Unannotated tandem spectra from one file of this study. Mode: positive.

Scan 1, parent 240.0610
[98.097, 21], [140.107, 30], [142.123, 37], [152.062, 55], [165.070, 85], [167.086, 1000], [238.063, 37]

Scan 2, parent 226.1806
[98.097, 21], [140.107, 30], [142.123, 37], [152.062, 55], [165.070, 85], [167.086, 1000]

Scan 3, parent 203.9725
[96.962, 1000], [113.965, 840], [126.971, 275]

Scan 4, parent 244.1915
[98.097, 21], [140.107, 30], [142.123, 37], [152.062, 55], [165.070, 85], [167.086, 1000], [238.063, 37]

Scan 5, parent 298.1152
[98.097, 21], [140.107, 30], [142.123, 37], [152.062, 48], [165.070, 85], [167.086, 1000], [238.063, 37], [294.089, 25]

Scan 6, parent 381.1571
[140.107, 23], [142.123, 33], [152.062, 42], [165.070, 68], [167.086, 771], [238.063, 29], [308.201, 1000]

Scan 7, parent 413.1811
[140.107, 23], [142.123, 28], [152.062, 42], [165.070, 68], [167.086, 771], [238.063, 29], [308.201, 1000]

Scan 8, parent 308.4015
[98.097, 21], [140.108, 31], [142.123, 37], [152.062, 49], [165.070, 85], [167.086, 1000]

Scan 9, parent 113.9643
[96.962, 1000], [113.964, 515]

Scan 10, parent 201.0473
[134.096, 1000], [135.100, 90], [135.117, 26], [189.126, 36], [201.048, 97]

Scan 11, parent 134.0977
[85.065, 10], [134.097, 1000]

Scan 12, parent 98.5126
[96.962, 1000]

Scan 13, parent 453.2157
[91.055, 111], [119.049, 216], [121.065, 168], [151.076, 46], [153.143, 109], [185.097, 70], [192.138, 97], [223.112, 51], [253.120, 54], [291.138, 59], [315.172, 1000], [337.143, 58], [413.193, 67], [433.200, 67]

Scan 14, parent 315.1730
[224.026, 22], [227.049, 23], [241.053, 64], [251.037, 37], [274.121, 136], [281.072, 232], [283.069, 66], [309.090, 1000], [311.087, 259], [315.172, 110]

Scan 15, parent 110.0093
[61.008, 151], [66.020, 29], [68.983, 42], [70.013, 125], [79.019, 30], [82.015, 121], [84.960, 1000], [110.009, 627]

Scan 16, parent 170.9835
[96.962, 1000], [113.965, 525], [126.972, 345]

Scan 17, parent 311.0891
[205.077, 133], [224.026, 24], [227.049, 22], [241.052, 48], [251.037, 34], [274.121, 131], [281.071, 210], [283.069, 62], [309.090, 1000], [311.087, 266]

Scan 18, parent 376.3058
[227.049, 22], [241.052, 48], [245.106, 23], [251.037, 34], [274.121, 135], [281.071, 210], [283.069, 62], [309.090, 1000], [311.087, 266]

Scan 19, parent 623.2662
[165.021, 23], [205.077, 133], [216.068, 26], [219.102, 26], [224.026, 24], [227.049, 22], [241.052, 48], [245.106, 24], [251.037, 37], [274.121, 134], [281.071, 210], [283.069, 62], [309.090, 1000], [311.087, 266]

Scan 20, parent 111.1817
[79.055, 260], [81.070, 463], [95.050, 349], [96.961, 417], [97.065, 251], [102.035, 331], [107.086, 1000], [109.101, 673]

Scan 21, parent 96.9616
[96.962, 1000]

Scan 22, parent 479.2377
[165.021, 22], [205.076, 122], [216.068, 24], [219.103, 23], [227.050, 25], [241.053, 47], [245.107, 21], [251.038, 36], [274.121, 137], [281.072, 208], [283.069, 62], [309.090, 1000], [311.088, 271]

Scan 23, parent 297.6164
[96.962, 1000]

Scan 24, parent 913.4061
[101.115, 25], [120.056, 153], [139.022, 39], [148.022, 89], [166.033, 78], [167.016, 1000], [168.020, 80], [222.102, 93], [238.098, 41], [287.068, 104], [304.075, 390], [343.083, 100], [447.190, 113], [469.170, 119]

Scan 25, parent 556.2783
[97.969, 1000]

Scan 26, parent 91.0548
[79.055, 31], [81.070, 46], [85.066, 7], [91.054, 1000]

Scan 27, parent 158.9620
[97.970, 1000]

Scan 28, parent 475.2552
[121.101, 1000], [151.076, 724], [211.111, 792], [215.107, 675], [221.125, 406], [229.123, 538], [241.122, 470], [243.134, 508], [247.137, 462], [259.139, 440], [297.145, 487], [331.183, 378], [355.172, 521], [375.184, 465]

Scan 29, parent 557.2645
[102.092, 169], [158.105, 1000], [307.086, 121], [502.239, 48]

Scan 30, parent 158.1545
[97.970, 1000]

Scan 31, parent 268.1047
[96.962, 1000], [113.964, 673], [125.987, 217], [130.010, 95]

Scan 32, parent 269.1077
[96.962, 1000], [113.964, 673], [125.987, 217], [130.010, 95]

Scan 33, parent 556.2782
[84.961, 154], [96.962, 1000], [113.964, 673], [116.976, 324], [125.987, 217], [126.972, 373]

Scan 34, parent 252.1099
[97.970, 1000], [113.965, 995], [152.058, 387]

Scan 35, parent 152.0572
[113.965, 1000], [152.058, 373]

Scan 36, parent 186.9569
[152.057, 1000]

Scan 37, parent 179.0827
[97.971, 1000], [113.965, 980], [126.973, 446], [141.959, 444]

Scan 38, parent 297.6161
[96.962, 1000], [116.978, 270], [126.971, 164]

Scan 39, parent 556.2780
[96.962, 1000], [126.971, 164]

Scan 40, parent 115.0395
[96.962, 1000], [97.969, 708]

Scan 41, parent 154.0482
[96.962, 1000]

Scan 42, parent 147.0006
[61.008, 151], [66.020, 29], [68.983, 42], [70.013, 125], [79.019, 30], [82.015, 121], [84.960, 1000], [108.963, 55], [109.979, 25], [110.009, 627], [124.940, 34], [125.987, 320], [138.974, 81], [140.917, 179]

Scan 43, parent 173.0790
[84.961, 1000]

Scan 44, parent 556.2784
[96.962, 1000], [97.969, 816], [113.964, 527], [116.978, 669], [126.973, 222]

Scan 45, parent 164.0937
[113.964, 1000], [141.960, 782]

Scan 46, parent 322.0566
[121.101, 897], [123.081, 606], [149.096, 799], [157.101, 948], [159.080, 539], [159.117, 1000], [169.100, 549], [173.096, 590], [181.100, 563], [183.115, 534], [185.131, 526], [197.129, 524], [199.116, 677], [201.128, 559]

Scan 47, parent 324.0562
[93.070, 720], [109.064, 582], [121.101, 897], [123.081, 606], [143.085, 774], [149.096, 799], [157.101, 948], [159.080, 539], [159.117, 1000], [169.100, 549], [173.096, 590], [181.100, 563], [199.116, 677], [201.128, 559]

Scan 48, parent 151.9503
[61.008, 151], [66.020, 35], [68.983, 49], [70.013, 125], [79.019, 30], [82.015, 121], [84.960, 1000], [108.963, 44], [109.979, 25], [110.009, 627], [124.940, 34], [125.987, 320], [138.974, 76], [140.917, 179]

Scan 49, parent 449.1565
[95.086, 679], [105.070, 876], [107.086, 797], [119.086, 1000], [121.101, 791], [128.062, 748], [131.086, 652], [133.102, 786], [143.086, 760], [145.102, 950], [157.101, 729], [159.117, 791], [165.074, 679], [199.114, 731]

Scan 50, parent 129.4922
[61.008, 151], [66.020, 35], [68.983, 49], [70.013, 125], [79.019, 30], [82.015, 121], [84.960, 1000], [108.963, 44], [109.979, 25], [110.009, 627], [124.940, 34], [125.987, 320]

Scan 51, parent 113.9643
[61.008, 110], [66.019, 31], [68.983, 67], [70.013, 107], [79.019, 29], [82.015, 120], [84.961, 1000], [108.963, 94], [110.009, 586]

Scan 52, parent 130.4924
[61.008, 151], [66.020, 35], [68.983, 49], [70.013, 125], [79.019, 30], [84.960, 1000], [108.963, 68], [109.979, 25], [110.009, 627], [124.940, 34], [125.987, 320]

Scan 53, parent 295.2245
[81.071, 35], [97.065, 410], [105.070, 43], [107.086, 34], [109.065, 403], [123.081, 45], [133.102, 36], [145.101, 49], [149.024, 78], [157.101, 36], [159.117, 38], [253.195, 58], [271.206, 45], [289.217, 1000]

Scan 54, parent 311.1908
[97.065, 417], [98.069, 29], [109.065, 385], [110.069, 25], [123.081, 48], [149.024, 97], [187.148, 21], [245.080, 36], [253.195, 66], [271.205, 52], [289.217, 1000]

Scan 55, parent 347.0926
[109.102, 966], [135.080, 692], [135.116, 946], [147.081, 516], [155.086, 604], [159.081, 552], [161.096, 661], [173.096, 718], [175.114, 474], [177.092, 1000], [185.097, 468], [185.132, 667], [187.113, 461], [193.104, 524]

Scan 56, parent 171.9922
[61.008, 151], [66.020, 29], [68.983, 49], [70.013, 125], [79.019, 30], [82.015, 121], [84.960, 1000], [108.963, 44], [110.009, 627], [124.940, 34], [125.987, 320], [138.974, 76], [140.917, 179], [154.952, 48]

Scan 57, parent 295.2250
[93.071, 671], [95.086, 814], [105.070, 1000], [107.086, 831], [109.101, 682], [119.086, 998], [121.102, 740], [131.086, 795], [133.102, 870], [143.086, 826], [145.101, 803], [157.101, 760], [159.116, 714], [169.101, 838]

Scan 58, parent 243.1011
[95.086, 815], [105.070, 871], [107.086, 909], [109.101, 620], [119.086, 1000], [121.101, 819], [131.085, 675], [133.102, 815], [143.086, 717], [145.101, 892], [147.117, 604], [157.101, 797], [159.117, 867], [169.102, 719]

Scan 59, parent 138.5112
[61.008, 151], [66.020, 29], [68.983, 42], [70.013, 125], [79.019, 30], [84.960, 1000], [108.963, 44], [109.979, 25], [110.009, 627], [124.940, 34], [125.987, 320]

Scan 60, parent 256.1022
[91.055, 34], [121.029, 258], [129.070, 33], [131.050, 25], [147.081, 103], [155.086, 81], [163.040, 1000], [167.087, 28], [173.024, 202], [178.078, 32], [183.081, 71], [223.077, 34], [251.071, 498], [256.103, 116]
